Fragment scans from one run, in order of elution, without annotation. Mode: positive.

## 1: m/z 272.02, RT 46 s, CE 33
         M/Z       height
-------------------------
      255.06          100

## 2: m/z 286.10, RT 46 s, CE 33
         M/Z       height
-------------------------
      123.95          100

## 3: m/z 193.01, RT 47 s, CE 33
         M/Z       height
-------------------------
      139.03            4
      146.96          100
      156.90           82
      164.69           10
      174.98           17

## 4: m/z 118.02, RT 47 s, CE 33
         M/Z       height
-------------------------
       99.97           19
      100.91          100
      117.93           78

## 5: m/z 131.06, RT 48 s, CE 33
         M/Z       height
-------------------------
      113.89          100
      131.07           17

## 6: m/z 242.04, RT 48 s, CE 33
         M/Z       height
-------------------------
      189.02           16
      206.74           14
      224.07          100
      224.99           24

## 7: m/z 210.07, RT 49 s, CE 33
         M/Z       height
-------------------------
      192.91          100

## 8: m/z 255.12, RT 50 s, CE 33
         M/Z       height
-------------------------
      122.98          100

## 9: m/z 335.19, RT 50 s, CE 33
         M/Z       height
-------------------------
      122.93          100

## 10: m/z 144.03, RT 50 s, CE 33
         M/Z       height
-------------------------
       83.86          100
      124.97            5
      143.98           33

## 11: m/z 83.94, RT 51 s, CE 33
         M/Z       height
-------------------------
       83.88          100

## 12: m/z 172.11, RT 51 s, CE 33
         M/Z       height
-------------------------
       83.88          100
      125.95            6
      127.99            4

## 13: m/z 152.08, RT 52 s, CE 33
         M/Z       height
-------------------------
      122.91           42
      123.96            9
      133.00            8
      134.90          100
      151.93            6

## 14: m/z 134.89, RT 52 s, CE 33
         M/Z       height
-------------------------
       87.98            9
       88.83          100
      106.70           40
      115.95           16
      116.96           12
      134.94           15

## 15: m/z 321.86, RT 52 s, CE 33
         M/Z       height
-------------------------
      277.95          100

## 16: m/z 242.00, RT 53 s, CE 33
         M/Z       height
-------------------------
      189.02           13
      206.36            5
      207.06           10
      224.04          100
      224.90           21

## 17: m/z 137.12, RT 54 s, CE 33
         M/Z       height
-------------------------
      135.87          100
      136.96           10

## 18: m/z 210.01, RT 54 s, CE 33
         M/Z       height
-------------------------
      136.00            9
      192.90          100

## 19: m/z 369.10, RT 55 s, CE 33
         M/Z       height
-------------------------
      136.10          100
      270.15           13
      270.77           66

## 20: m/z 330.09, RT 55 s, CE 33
         M/Z       height
-------------------------
      259.05           25
      277.00            5
      294.93          100
      312.71           11

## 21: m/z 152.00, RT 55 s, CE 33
         M/Z       height
-------------------------
      109.86            4
      122.99           16
      124.00            2
      132.94            4
      134.45           14
      135.11           49
      151.94          100

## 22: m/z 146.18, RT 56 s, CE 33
         M/Z       height
-------------------------
       59.86            8
       85.97           13
       86.89           50
      103.91           44
      126.89            6
      127.99           72
      128.90           34
      146.04          100

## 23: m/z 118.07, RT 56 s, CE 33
         M/Z       height
-------------------------
       71.87          100
      117.95           38

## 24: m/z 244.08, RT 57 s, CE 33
         M/Z       height
-------------------------
      111.90          100

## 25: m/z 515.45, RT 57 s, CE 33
         M/Z       height
-------------------------
      258.22            7
      284.08           13
      297.33            7
      298.39            4
      341.18          100
      342.25           17
      432.36           24
      433.35            4
      458.37           31
      459.45            6
      469.38           21
      470.42            6
      472.30            7
      497.39           20
      498.49            6

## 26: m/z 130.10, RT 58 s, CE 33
         M/Z       height
-------------------------
       84.89           12
      111.01            6
      111.94           54
      130.07          100

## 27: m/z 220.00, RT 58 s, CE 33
         M/Z       height
-------------------------
      169.95            6
      173.98          100
      174.95           11
      201.30            6
      201.93           15
      203.04            5

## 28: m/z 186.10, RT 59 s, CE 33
         M/Z       height
-------------------------
       83.93          100
      142.01           45
      166.99            6
      168.02           12
      168.98            8

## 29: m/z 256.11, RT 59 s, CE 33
         M/Z       height
-------------------------
      123.88          100

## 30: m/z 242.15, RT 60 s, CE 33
         M/Z       height
-------------------------
      224.95          100

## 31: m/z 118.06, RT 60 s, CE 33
         M/Z       height
-------------------------
       71.85          100
       99.83            5
      117.93           81

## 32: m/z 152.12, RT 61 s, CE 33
         M/Z       height
-------------------------
       88.82            4
      121.91            5
      122.97           69
      123.95           14
      132.94           17
      133.94           11
      134.94          100
      151.92           13

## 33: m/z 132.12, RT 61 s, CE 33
         M/Z       height
-------------------------
       68.89            3
       86.10            1
       86.98            5
      112.97            2
      114.03            5
      115.05            1
      131.96          100

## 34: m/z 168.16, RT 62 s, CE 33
         M/Z       height
-------------------------
      149.85          100

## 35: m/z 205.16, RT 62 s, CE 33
         M/Z       height
-------------------------
      148.99            9
      169.16            8
      170.12           28
      186.07           37
      187.13          100
      188.15            7

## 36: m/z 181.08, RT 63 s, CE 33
         M/Z       height
-------------------------
      132.03            6
      132.99           67
      134.03          100
      134.97           25
      161.97            8
      162.96           35
      164.06            5

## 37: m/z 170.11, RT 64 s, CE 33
         M/Z       height
-------------------------
      123.97          100
      152.95           28

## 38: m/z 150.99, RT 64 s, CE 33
         M/Z       height
-------------------------
      105.98            4
      106.94           12
      123.04            5
      130.96            9
      132.16            9
      133.07          100
      134.04            4

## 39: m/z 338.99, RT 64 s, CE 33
         M/Z       height
-------------------------
      123.99            8
      153.05            6
      170.02          100

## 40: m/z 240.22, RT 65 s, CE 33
         M/Z       height
-------------------------
      197.12          100
      198.14           12
      211.15           28
      212.11            5
      223.09            4

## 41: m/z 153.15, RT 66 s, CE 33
         M/Z       height
-------------------------
      107.02           28
      136.09          100

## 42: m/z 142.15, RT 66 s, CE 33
         M/Z       height
-------------------------
       83.89          100
      141.99            8

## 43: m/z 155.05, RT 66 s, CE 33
         M/Z       height
-------------------------
      107.02            9
      108.00           32
      108.90           23
      136.20           13
      136.91          100
      137.95           82

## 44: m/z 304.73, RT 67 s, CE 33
         M/Z       height
-------------------------
      136.04            6
      153.01          100

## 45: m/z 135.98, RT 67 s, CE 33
         M/Z       height
-------------------------
       63.78           21
       77.83           14
       84.85           22
       88.95            9
       89.88           74
       91.90            4
      107.91           52
      117.94            5
      135.88          100

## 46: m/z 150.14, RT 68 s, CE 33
         M/Z       height
-------------------------
      103.97           33
      132.15           11
      132.94          100

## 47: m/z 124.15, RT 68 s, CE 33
         M/Z       height
-------------------------
       67.89            1
       94.91            1
      106.01            1
      106.94           12
      123.91          100

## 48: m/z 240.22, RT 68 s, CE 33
         M/Z       height
-------------------------
      197.15          100
      198.18           12
      211.13           10

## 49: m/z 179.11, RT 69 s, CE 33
         M/Z       height
-------------------------
      121.95            8
      130.06            5
      147.96          100
      148.97           10
      162.01            5

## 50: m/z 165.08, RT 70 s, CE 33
         M/Z       height
-------------------------
       84.02            5
       84.94            6
      105.87           18
      106.85           44
      121.12            9
      131.02           11
      132.12           19
      133.01          100
      133.99            5

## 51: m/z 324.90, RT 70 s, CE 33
         M/Z       height
-------------------------
       97.17           13
      163.03          100
      213.06            4
      234.14            4
      279.09            7
      289.21            6
      294.35            6
      295.91            5
      306.22           17
      307.21           22
      307.97            4

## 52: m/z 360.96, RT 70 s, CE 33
         M/Z       height
-------------------------
      161.00            8
      161.98            8
      163.04          100
      164.19            6
      184.98            4
      198.17            8
      198.99            8
      213.16            9
      262.53            6
      299.19            9
      314.11           17
      314.96           15
      317.03            6
      322.10           13
      323.07            5
      324.28           24
      324.97           32
      342.41           36
      343.17           27
      344.09            6

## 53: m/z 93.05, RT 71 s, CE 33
         M/Z       height
-------------------------
       61.85            4
       74.95           13
       92.93          100

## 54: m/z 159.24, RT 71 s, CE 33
         M/Z       height
-------------------------
      101.97            1
      117.94            3
      131.06            1
      131.99            2
      141.94            1
      144.00            1
      158.97          100

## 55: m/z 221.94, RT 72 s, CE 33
         M/Z       height
-------------------------
      112.97           11
      169.03           12
      186.12           12
      186.88          100
      204.12           15
      204.88           16

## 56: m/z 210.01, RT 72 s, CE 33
         M/Z       height
-------------------------
      174.99            5
      192.91          100

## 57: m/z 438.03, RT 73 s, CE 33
         M/Z       height
-------------------------
      394.14          100

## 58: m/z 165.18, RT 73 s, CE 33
         M/Z       height
-------------------------
       83.79            6
       84.90            7
      105.92           21
      106.96           47
      120.99           10
      131.07           12
      132.21           29
      133.00          100
      134.07            5

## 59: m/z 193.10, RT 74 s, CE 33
         M/Z       height
-------------------------
      146.98            6
      174.92          100

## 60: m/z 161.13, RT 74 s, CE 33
         M/Z       height
-------------------------
      103.96            1
      118.89            1
      130.10            1
      133.15            1
      142.94            1
      146.01            1
      159.07            1
      161.04          100

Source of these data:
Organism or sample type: Nicotiana tabacum
Run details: strain: White Burley; method: LC-MS positive ion mode, Thermo LTQ; material: leaf
Data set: M-CMV infected Nicotiana tabacum
